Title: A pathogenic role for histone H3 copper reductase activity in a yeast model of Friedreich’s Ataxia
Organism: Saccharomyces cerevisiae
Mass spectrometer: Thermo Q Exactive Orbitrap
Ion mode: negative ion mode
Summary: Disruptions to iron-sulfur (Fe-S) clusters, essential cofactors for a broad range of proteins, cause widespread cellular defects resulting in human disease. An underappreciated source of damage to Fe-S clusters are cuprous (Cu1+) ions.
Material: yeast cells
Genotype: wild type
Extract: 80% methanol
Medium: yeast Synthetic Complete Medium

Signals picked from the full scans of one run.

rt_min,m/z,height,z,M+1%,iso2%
8.94,287.146,6.3e5,-,-,-
8.94,445.121,4.5e5,-,-,-
8.94,234.061,2.7e5,-,-,-
8.94,137.057,2.3e5,-,-,-
8.94,274.093,1.6e5,-,-,-
8.94,307.150,1.6e5,-,-,-
8.94,103.039,1.3e5,-,-,-
8.94,265.082,1.2e5,-,-,-
8.94,171.138,1.2e5,-,-,-
8.94,253.216,8.2e4,-,-,-
8.94,131.089,8.0e4,-,-,-
8.98,166.053,1.3e6,-,-,-
8.98,147.066,1.0e6,-,-,-
8.98,259.140,9.4e5,1,14,-
8.98,290.098,4.9e5,-,-,-
8.98,171.040,3.4e5,-,-,-
8.98,410.149,2.7e5,-,-,-
8.98,128.995,2.0e5,-,-,-
8.98,306.094,2.0e5,-,-,-
8.98,189.050,1.9e5,-,-,-
8.98,303.089,1.8e5,-,-,-
8.98,431.141,1.8e5,-,-,-
8.98,539.228,1.7e5,-,-,-
8.98,100.984,1.6e5,-,-,-
8.98,409.145,1.1e5,-,-,-
8.98,755.073,1.0e5,-,-,-
8.98,330.574,7.1e4,-,-,-
9.03,140.010,1.5e6,-,-,-
9.03,251.096,1.1e6,1,9,-
9.03,237.027,5.6e5,-,-,-
9.03,155.064,4.4e5,-,-,-
9.03,264.094,2.9e5,-,-,-
9.03,274.140,1.9e5,-,-,-
9.03,383.112,1.9e5,-,-,-
9.03,278.081,1.8e5,-,-,-
9.03,396.133,1.3e5,-,-,-
9.03,263.144,1.3e5,-,-,-
9.03,239.139,1.1e5,-,-,-
9.03,145.998,1.0e5,-,-,-
9.03,192.059,9.3e4,-,-,-
9.03,228.027,9.2e4,-,-,-
9.03,87.044,7.2e4,-,-,-
9.03,119.033,6.7e4,-,-,-
9.03,159.065,6.5e4,-,-,-
9.08,266.087,1.4e6,-,-,-
9.08,347.039,1.2e6,-,-,-
9.08,167.996,1.0e6,-,-,-
9.08,225.087,8.5e5,-,-,-
9.08,217.118,5.3e5,-,-,-
9.08,503.160,3.1e5,-,-,-
9.08,251.103,2.7e5,-,-,-
9.08,408.197,2.3e5,-,-,-
9.08,120.011,1.9e5,-,-,-
9.08,103.997,1.7e5,-,-,-
9.13,244.022,1.2e6,-,-,-
9.13,326.987,8.3e5,-,-,-
9.13,364.064,6.6e5,-,-,-
9.13,230.006,5.3e5,-,-,-
9.13,358.065,4.2e5,-,-,-
9.13,379.083,4.1e5,-,-,-
9.13,421.004,3.1e5,-,-,-
9.13,443.126,3.1e5,-,-,-
9.13,138.066,1.5e5,-,-,-
9.13,261.108,1.3e5,-,-,-
9.13,112.984,1.1e5,-,-,-
9.18,96.994,1.5e6,-,-,-
9.18,235.075,1.4e6,1,10,-
9.18,195.019,1.0e6,-,-,-
9.18,96.972,7.2e5,1,11,-
9.18,459.050,6.4e5,-,-,-
9.18,96.962,6.1e5,-,-,-
9.18,96.955,6.1e5,-,-,-
9.18,134.027,5.3e5,-,-,-
9.18,194.983,4.8e5,-,-,-
9.18,161.044,4.5e5,-,-,-
9.18,333.051,4.3e5,-,-,-
9.18,445.015,3.7e5,-,-,-
9.18,103.002,3.5e5,-,-,-
9.18,293.058,3.5e5,-,-,-
9.18,523.997,2.8e5,-,-,-
9.18,96.975,2.0e5,-,-,-
9.18,72.779,1.4e5,-,-,-
9.18,280.264,5.5e4,-,-,-
9.23,710.943,1.3e6,-,-,-
9.23,514.989,1.0e6,-,-,-
9.23,405.155,9.8e5,1,16,-
9.23,502.029,8.0e5,-,-,-
9.23,808.919,7.4e5,-,-,-
9.23,850.957,6.6e5,-,-,-
9.23,503.132,5.1e5,-,-,-
9.23,600.005,4.8e5,-,-,-
9.23,73.231,3.9e5,-,-,-
9.23,227.032,3.4e5,-,-,-
9.23,601.108,2.7e5,-,-,-
9.23,174.945,2.6e5,-,-,-
9.23,344.049,2.6e5,-,-,-
9.23,490.880,2.5e5,-,-,-
9.23,78.954,2.3e5,-,-,-
9.23,254.913,2.1e5,-,-,-
9.23,78.965,2.0e5,-,-,-
9.23,225.061,1.7e5,-,-,-
9.23,206.066,1.7e5,-,-,-
9.23,510.858,1.3e5,-,-,-
9.23,472.932,1.2e5,-,-,-
9.23,243.038,1.0e5,-,-,-
9.23,481.088,8.1e4,-,-,-
9.23,178.036,7.9e4,-,-,-
9.28,586.852,1.4e6,-,-,-
9.28,96.978,1.4e6,-,-,-
9.28,333.059,1.3e6,-,-,-
9.28,292.905,1.2e6,-,-,-
9.28,292.909,1.1e6,-,-,-
9.28,194.972,1.0e6,-,-,-
9.28,176.927,6.4e5,-,-,-
9.28,246.072,6.2e5,-,-,-
9.28,517.997,5.7e5,-,-,-
9.28,176.908,5.3e5,-,-,-
9.28,412.881,4.9e5,-,-,-
9.28,97.972,4.8e5,-,-,-
9.28,176.872,4.7e5,-,-,-
9.28,697.982,4.5e5,-,-,-
9.28,292.900,4.5e5,-,-,-
9.28,314.904,4.1e5,-,-,-
9.28,292.983,4.1e5,-,-,-
9.28,684.829,4.1e5,-,-,-
9.28,194.927,3.8e5,-,-,-
9.28,615.974,3.8e5,-,-,-
9.28,292.973,3.6e5,-,-,-
9.28,194.960,3.4e5,-,-,-
9.28,132.945,3.0e5,-,-,-
9.28,176.996,3.0e5,-,-,-
9.28,782.806,2.8e5,-,-,-
9.28,78.949,2.8e5,-,-,-
9.28,176.925,2.8e5,-,-,-
9.28,226.011,2.6e5,-,-,-
9.28,79.965,1.9e5,-,-,-
9.28,179.029,1.9e5,-,-,-
9.28,325.009,1.8e5,-,-,-
9.28,334.878,1.8e5,-,-,-
9.28,414.844,1.7e5,-,-,-
9.28,713.951,1.6e5,-,-,-
9.28,238.893,1.4e5,-,-,-
9.28,412.869,1.4e5,-,-,-
9.28,78.976,1.4e5,-,-,-
9.28,795.959,1.3e5,-,-,-
9.28,78.966,1.3e5,-,-,-
9.28,406.033,1.2e5,-,-,-
9.28,124.963,1.1e5,-,-,-
9.28,78.953,9.7e4,-,-,-
9.28,816.881,8.6e4,-,-,-
9.33,243.044,9.9e5,-,-,-
9.33,96.942,7.6e5,-,-,-
9.33,454.975,7.2e5,-,-,-
9.33,96.975,6.1e5,-,-,-
9.33,475.125,5.4e5,-,-,-
9.33,252.038,5.0e5,-,-,-
9.33,308.057,3.8e5,-,-,-
9.33,216.927,3.5e5,-,-,-
9.33,131.034,2.6e5,-,-,-
9.33,512.821,2.4e5,-,-,-
9.33,140.916,2.2e5,-,-,-
9.33,181.070,2.1e5,-,-,-
9.33,96.996,1.5e5,-,-,-
9.33,176.967,1.1e5,-,-,-
9.33,159.022,9.1e4,-,-,-
9.37,96.959,7.1e5,-,-,-
9.37,96.982,6.3e5,-,-,-
9.37,158.027,2.8e5,-,-,-
9.37,295.993,2.7e5,-,-,-
9.37,347.031,1.4e5,-,-,-
9.37,135.043,1.2e5,-,-,-
9.37,610.798,1.2e5,-,-,-
9.37,186.112,1.1e5,-,-,-
9.37,136.961,7.6e4,-,-,-
9.37,462.176,7.5e4,-,-,-
9.37,174.076,6.6e4,-,-,-
9.42,132.972,9.4e5,-,-,-
9.42,133.019,8.6e5,-,-,-
9.42,133.054,8.3e5,-,-,-
9.42,260.124,7.7e5,-,-,-
9.42,198.016,7.6e5,-,-,-
9.42,133.024,5.1e5,-,-,-
9.42,372.116,4.4e5,-,-,-
9.42,480.980,3.6e5,-,-,-
9.42,287.994,3.3e5,-,-,-
9.42,114.989,1.6e5,-,-,-
9.42,266.967,1.5e5,-,-,-
9.42,135.030,1.4e5,-,-,-
9.42,118.950,1.2e5,-,-,-
9.42,374.244,1.2e5,-,-,-
9.42,171.065,8.5e4,-,-,-
9.42,174.039,8.0e4,-,-,-
9.42,309.075,6.7e4,-,-,-
9.42,245.032,6.6e4,-,-,-
9.42,128.053,6.5e4,-,-,-
9.42,137.023,6.3e4,-,-,-
9.42,363.133,5.7e4,-,-,-
9.47,274.025,1.3e6,-,-,-
9.47,89.023,7.7e5,-,-,-
9.47,400.123,2.2e5,-,-,-
